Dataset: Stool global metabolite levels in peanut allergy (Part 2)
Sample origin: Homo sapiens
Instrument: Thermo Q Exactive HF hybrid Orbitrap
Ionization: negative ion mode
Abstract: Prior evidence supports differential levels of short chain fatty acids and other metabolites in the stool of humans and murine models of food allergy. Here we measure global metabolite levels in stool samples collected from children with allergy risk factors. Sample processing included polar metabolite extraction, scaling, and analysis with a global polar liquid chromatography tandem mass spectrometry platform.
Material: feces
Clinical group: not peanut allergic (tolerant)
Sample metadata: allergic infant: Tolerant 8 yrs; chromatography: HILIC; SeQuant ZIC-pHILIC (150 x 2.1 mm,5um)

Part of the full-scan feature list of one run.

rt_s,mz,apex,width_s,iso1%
3,89.0086,2.9e5,8,-
5,207.0506,1.3e5,8,-
5,91.9978,5.3e4,8,-
5,209.0661,4.6e4,8,-
6,98.9657,5.5e4,10,-
6,227.1286,5.3e4,6,-
7,85.0284,2.4e5,9,-
7,179.0555,2.4e5,5,-
7,80.0107,2.2e5,7,-
7,93.0003,2.0e5,22,-
7,71.0128,2.0e5,11,-
7,80.9642,1.7e5,5,-
7,176.0348,1.6e5,8,15
7,117.0186,1.5e5,7,-
7,145.0500,1.4e5,11,-
7,151.0394,1.3e5,9,-
7,124.0010,1.3e5,5,-
7,122.0242,1.3e5,9,-
7,100.0394,1.2e5,11,15
7,112.0508,1.2e5,10,-
7,171.1135,1.1e5,15,-
7,128.0709,1.1e5,11,-
7,108.0447,1.1e5,5,-
7,112.0398,9.3e4,8,-
7,137.0238,9.0e4,8,-
7,165.0764,9.0e4,12,-
7,138.0555,8.7e4,15,-
7,137.0349,8.1e4,7,-
7,136.0397,8.1e4,12,-
7,150.0555,8.1e4,12,-
7,99.0442,7.5e4,5,-
7,119.0343,7.5e4,12,-
7,159.0659,7.5e4,7,-
7,154.0505,7.5e4,5,-
7,84.9896,7.2e4,8,-
7,165.0552,7.0e4,7,-
7,279.2329,6.8e4,9,14
7,137.1037,6.7e4,7,-
7,297.2439,6.1e4,7,-
7,144.0448,6.1e4,8,-
7,125.0238,6.0e4,9,-
7,149.0602,6.0e4,21,-
7,136.0759,5.9e4,5,-
7,150.0012,5.6e4,7,-
7,139.0507,5.4e4,12,-
7,165.0663,5.3e4,12,-
7,299.2591,5.1e4,7,-
7,156.0661,5.1e4,11,-
7,224.1039,5.0e4,5,-
7,157.0976,4.9e4,7,-
7,96.0081,4.9e4,16,-
7,205.0348,4.8e4,14,-
7,160.0611,4.8e4,10,-
7,133.0501,4.5e4,8,-
9,125.0349,2.6e5,11,3
9,165.0403,2.6e5,11,-
9,171.1385,2.4e5,18,7
9,199.1698,1.9e5,17,11
9,163.0607,1.8e5,10,-
9,146.0241,1.7e5,6,-
9,129.0914,1.2e5,16,-
9,199.0761,1.1e5,8,-
9,74.0237,9.1e4,13,-
9,164.0713,8.5e4,12,-
9,210.0880,7.1e4,11,-
9,93.0166,5.5e4,6,-
9,227.2013,5.4e4,17,-
9,113.0348,5.3e4,7,-
10,86.0237,7.5e4,22,-
10,127.0758,6.5e4,9,-
15,116.9277,1.1e5,8,-
15,92.0335,1.0e5,7,-
15,74.9896,4.9e4,12,-
17,125.0349,1.4e5,17,-
17,93.0179,5.1e4,23,-
19,107.0353,6.0e4,14,-
19,132.0560,5.0e4,13,-
21,122.9668,1.1e5,11,-
21,103.0391,5.3e4,9,-
24,89.0078,6.7e4,6,-
26,89.0383,6.6e4,5,-
28,89.0388,5.8e4,14,-
30,87.0077,7.9e4,54,-
32,98.0237,1.2e5,80,-
37,107.0354,6.2e4,29,-
40,129.0913,5.1e4,11,-
41,169.0977,4.4e4,56,-
45,92.0244,4.6e4,63,-
49,129.0914,4.9e4,21,-
55,400.8678,8.4e4,143,6
56,109.0399,9.5e4,56,-
56,83.0240,8.6e4,44,-
56,102.0551,5.1e4,42,-
56,132.0561,4.6e4,35,-
58,129.0550,6.6e4,106,-
69,107.0354,4.8e4,15,-
82,115.0392,4.4e4,31,-
96,272.9217,6.0e4,147,-
104,166.9568,2.8e5,139,-
105,91.0387,7.6e4,9,-
107,95.9791,4.5e4,122,-
118,92.0206,8.1e4,113,-
120,162.9595,1.7e5,144,-
120,91.0389,8.3e4,52,-
120,93.0179,4.5e4,13,-
125,334.8961,8.8e4,144,-
129,92.0243,4.9e4,84,-
130,105.9350,4.4e4,47,-
134,103.9979,5.8e4,55,-
134,151.0394,4.4e4,34,-
136,169.0977,5.6e4,98,-
136,114.0552,5.3e4,19,-
136,129.0914,5.1e4,94,-
138,228.9316,2.6e5,136,-
138,294.9035,1.3e5,138,-
139,74.9897,7.4e4,144,-
142,93.0178,5.0e4,15,-
143,92.0206,8.6e4,43,-
145,184.9675,1.4e5,106,-
147,88.0393,8.4e4,18,-
148,122.9667,2.4e5,116,-
149,90.9703,6.9e4,134,-
157,714.5079,4.5e4,8,-
159,616.4622,1.4e5,14,19
159,602.4464,9.0e4,9,-
159,434.2618,8.2e4,10,-
159,465.4873,7.1e4,8,-
159,109.0398,6.6e4,17,-
159,237.1243,6.3e4,34,-
159,602.4826,5.0e4,10,-
159,125.0349,4.5e4,27,-
160,588.4667,2.5e5,12,-
160,491.3202,2.1e5,8,29
160,479.3200,1.8e5,11,40
160,279.7347,1.2e5,13,-
160,463.2888,1.2e5,10,-
160,574.4514,1.1e5,9,-
160,630.4777,1.1e5,12,-
160,80.0107,1.0e5,36,-
160,627.4997,6.0e4,8,-
162,655.5312,3.2e5,13,46
162,557.4575,2.1e5,15,48
162,527.3045,1.8e5,13,-
162,288.2381,1.7e5,8,-
162,794.5090,1.6e5,11,63
162,280.6264,1.2e5,16,-
162,296.2357,9.0e4,6,-
162,407.2377,8.9e4,5,-
162,559.4740,8.8e4,15,-
162,325.3108,8.6e4,6,-
162,767.5309,7.6e4,6,-
162,568.5324,6.3e4,9,-
164,367.3577,2.9e5,19,-
164,381.3371,2.4e5,12,-
164,507.3149,1.4e5,13,-
164,296.2675,1.3e5,21,-
164,309.1454,1.2e5,13,-
164,353.3424,1.2e5,12,-
164,591.3902,1.2e5,10,-
164,133.0863,1.1e5,176,-
164,283.0912,9.9e4,10,-
164,351.3273,5.7e4,8,-
165,330.2650,2.7e5,14,-
165,286.2219,2.6e5,11,32
165,307.1294,2.5e5,14,-
165,300.1402,2.3e5,16,-
165,165.0402,2.1e5,12,-
165,629.5150,2.0e5,12,45
165,337.1845,1.7e5,13,-
165,567.5359,1.6e5,13,-
165,368.3171,1.1e5,9,-
165,380.3170,6.6e4,7,-
165,115.0391,6.3e4,40,-
167,183.0105,2.6e5,13,-
167,328.2492,2.3e5,15,-
167,327.2543,2.2e5,9,-
167,121.0287,2.1e5,13,-
167,394.3326,2.0e5,11,-
167,314.1193,1.9e5,15,-
167,288.1218,1.9e5,16,-
167,311.2678,1.8e5,11,-
167,541.3200,1.7e5,16,-
167,77.7326,8.8e4,20,-
167,77.8003,7.6e4,20,-
167,796.5351,6.4e4,9,-
167,269.3286,6.1e4,7,-
169,327.2328,3.0e5,11,-
169,338.3147,2.9e5,14,-
169,387.1845,2.7e5,14,-
169,331.2641,1.9e5,11,-
169,565.5199,1.9e5,5,-
169,255.3801,1.8e5,11,-
169,279.3170,1.8e5,16,-
169,77.9520,7.1e4,14,-
169,77.7439,6.4e4,15,-
169,78.2309,5.3e4,15,-
171,309.1528,2.8e5,13,-
171,323.1684,2.8e5,13,-
171,537.4884,2.6e5,11,-
171,284.3993,2.2e5,16,-
171,96.2343,2.2e5,7,-
171,374.2448,2.2e5,9,-
171,220.1784,2.1e5,68,-
171,524.3125,2.0e5,7,-
171,495.2792,2.0e5,8,-
171,537.3253,2.0e5,15,-
171,77.9494,1.8e5,7,-
171,107.8881,1.6e5,16,-
171,248.1435,1.5e5,15,-
171,121.7965,1.4e5,9,-
171,138.5770,9.6e4,9,-
171,184.4960,9.2e4,7,-
171,325.2745,9.1e4,16,-
171,282.3717,8.8e4,18,-
171,321.2417,8.8e4,11,-
171,554.5150,8.8e4,14,-
171,269.1682,8.5e4,13,-
171,86.3693,8.3e4,18,-
171,280.1327,7.2e4,18,-
171,341.2067,7.1e4,20,-
171,268.2047,7.0e4,14,-
171,77.7217,6.4e4,18,-
171,281.1220,6.4e4,16,-
171,70.7013,6.3e4,16,-
171,86.3726,5.8e4,11,-
171,555.2998,5.6e4,20,-
171,138.5800,5.4e4,14,-
171,216.5256,5.0e4,14,-
173,313.2746,2.7e5,11,-
173,575.4313,2.6e5,8,-
173,301.2173,2.3e5,13,-
173,399.2206,2.2e5,13,-
173,268.1411,2.0e5,16,-
173,339.2896,1.8e5,13,-
173,77.9500,9.4e4,15,-
173,86.3710,9.3e4,18,-
173,107.8899,8.9e4,20,-
173,341.3059,8.8e4,9,-
173,339.2323,7.2e4,13,-
173,77.9533,6.9e4,15,-
173,77.7666,6.1e4,18,-
173,71.0116,5.6e4,13,-
175,301.6314,2.6e5,18,-
175,241.2843,2.5e5,18,-
175,302.2332,2.0e5,11,-
175,511.2735,1.9e5,28,-
175,365.2695,1.8e5,11,-
175,257.2124,1.7e5,16,-
175,397.2050,1.7e5,16,-
175,539.3049,1.7e5,14,-
175,269.1492,1.5e5,9,-
175,70.7029,1.3e5,15,-
175,385.2057,9.4e4,18,-
175,500.3128,9.4e4,16,-
175,239.2377,7.8e4,11,-
175,96.2353,7.7e4,13,-
175,107.8848,6.5e4,14,-
177,100.9846,3.0e5,20,-
177,314.2418,2.7e5,16,-
177,84.0081,2.3e5,13,-
177,144.9748,2.3e5,16,-
177,324.2907,2.2e5,13,-
177,429.2972,2.0e5,7,-
177,254.1890,1.8e5,18,-
177,323.1242,1.7e5,10,-
177,267.1968,1.6e5,13,-
177,249.1783,1.6e5,23,-
177,509.2571,1.5e5,7,-
177,253.6824,1.0e5,12,-
177,217.1522,7.7e4,12,-
177,305.1758,5.5e4,10,-
178,553.3207,2.5e5,12,-
178,385.1648,2.5e5,9,-
178,241.1809,2.5e5,16,-
178,293.1759,2.2e5,14,-
178,322.2753,2.1e5,14,-
178,265.1079,2.1e5,14,-
178,316.1164,2.0e5,15,-
178,320.2280,1.8e5,14,-
178,415.2812,1.8e5,12,-
178,247.1699,1.8e5,14,-
178,324.1323,1.7e5,19,-
178,261.6798,1.7e5,19,-
178,299.1623,1.5e5,10,-
178,303.1968,1.5e5,11,-
178,261.1331,1.5e5,12,-
178,251.1653,1.4e5,22,-
178,317.1428,1.2e5,18,-
180,185.1543,3.0e5,12,-
180,262.1864,2.9e5,23,-
180,276.1566,2.4e5,18,33
180,283.6479,2.4e5,33,-
180,311.1865,2.2e5,8,-
180,276.2022,2.1e5,14,-
180,252.1730,1.9e5,21,-
180,325.2018,1.9e5,16,-
180,274.1864,1.8e5,16,-
180,214.1118,1.8e5,12,-
180,427.1790,1.5e5,13,-
180,353.2333,1.4e5,28,-
180,239.0852,1.4e5,12,-
180,327.3100,1.2e5,14,-
180,481.3535,1.1e5,14,-
182,232.0772,3.0e5,12,-
182,232.1120,2.9e5,12,34
182,253.1811,2.7e5,18,-
182,371.2587,2.6e5,17,-
182,275.1943,2.0e5,17,-
182,256.1403,1.8e5,17,-
182,453.2313,1.5e5,13,-
182,419.2912,1.5e5,10,-
182,401.1999,1.5e5,23,-
182,266.1890,1.4e5,16,-
182,243.1964,1.4e5,14,-
182,240.6749,1.4e5,12,-
182,722.1731,1.4e5,10,-
182,309.6287,1.4e5,18,-
182,115.0755,1.3e5,19,-
182,507.3693,1.2e5,12,-
182,260.6723,1.2e5,7,-
182,372.2624,1.1e5,10,-
182,475.3063,1.0e5,22,-
182,101.0598,9.8e4,19,-
182,519.3333,9.8e4,14,-
182,545.3131,9.7e4,12,-
182,287.2226,9.5e4,10,-
182,421.3073,9.4e4,13,-
182,385.2600,9.0e4,15,-
183,599.1419,3.0e5,19,-
183,415.2157,2.8e5,14,-
183,429.1954,2.8e5,12,26
183,238.1574,2.4e5,22,33
183,523.3646,2.3e5,22,-
183,247.1177,2.0e5,12,-
183,215.1650,1.8e5,10,-
183,213.1428,1.7e5,12,-
183,210.1067,1.7e5,16,-
183,477.3223,1.7e5,17,-
183,283.1915,1.6e5,20,-
183,345.2108,1.5e5,10,-
183,256.1413,1.4e5,22,-
183,385.1681,1.4e5,12,-
183,269.1307,1.3e5,12,-
183,224.0965,1.3e5,13,-
183,263.1943,1.3e5,10,-
183,227.1651,1.2e5,12,-
183,248.1252,1.2e5,14,-
183,274.6429,1.1e5,13,-
183,491.3383,9.1e4,19,-
183,525.3791,8.5e4,13,-
183,269.6778,8.5e4,15,-
183,453.3220,7.3e4,8,-
183,265.1812,6.0e4,10,-
185,260.1704,2.1e5,32,-
185,289.0754,1.4e5,8,-
185,505.3524,1.1e5,21,-
185,443.1743,1.1e5,10,-
185,188.0961,1.0e5,8,-
185,237.1492,9.9e4,32,-
185,455.2477,9.7e4,15,-
185,227.1102,9.0e4,10,-
185,197.1179,8.7e4,17,-
185,286.0912,8.1e4,10,-
185,228.1178,7.6e4,8,-
185,491.3020,7.1e4,17,-
185,317.1243,7.0e4,22,-
185,433.3318,6.9e4,19,-
185,116.0708,6.7e4,15,-
185,505.3170,5.8e4,12,-
185,91.0391,5.4e4,27,-
187,298.1448,2.3e5,15,-
187,169.1229,1.7e5,10,-
187,521.3482,1.2e5,22,-
187,262.6878,1.1e5,19,-
187,617.1519,9.7e4,19,-
187,425.2908,8.2e4,32,-
187,259.0646,8.2e4,7,-
187,231.0874,6.5e4,10,-
187,252.6751,6.0e4,10,-
187,523.3267,5.4e4,17,-
187,224.6431,4.6e4,15,-
188,225.1493,2.7e5,19,22
188,241.1174,2.1e5,30,-
188,569.3154,1.9e5,20,-
188,144.9749,1.3e5,21,-
188,122.0240,1.1e5,35,-
188,194.0962,1.1e5,12,-
188,497.3488,1.1e5,26,-
188,445.2961,1.0e5,29,-
188,156.1148,1.0e5,12,-
188,600.1458,9.4e4,17,-
188,321.2070,8.2e4,10,-
188,207.1042,7.2e4,12,-
188,507.3319,7.0e4,17,-
188,292.1969,6.6e4,15,-
188,351.2177,6.3e4,24,-
188,244.1554,5.5e4,8,-
188,276.6401,4.7e4,8,-
190,114.9355,8.9e4,31,-
190,435.2751,7.1e4,14,-
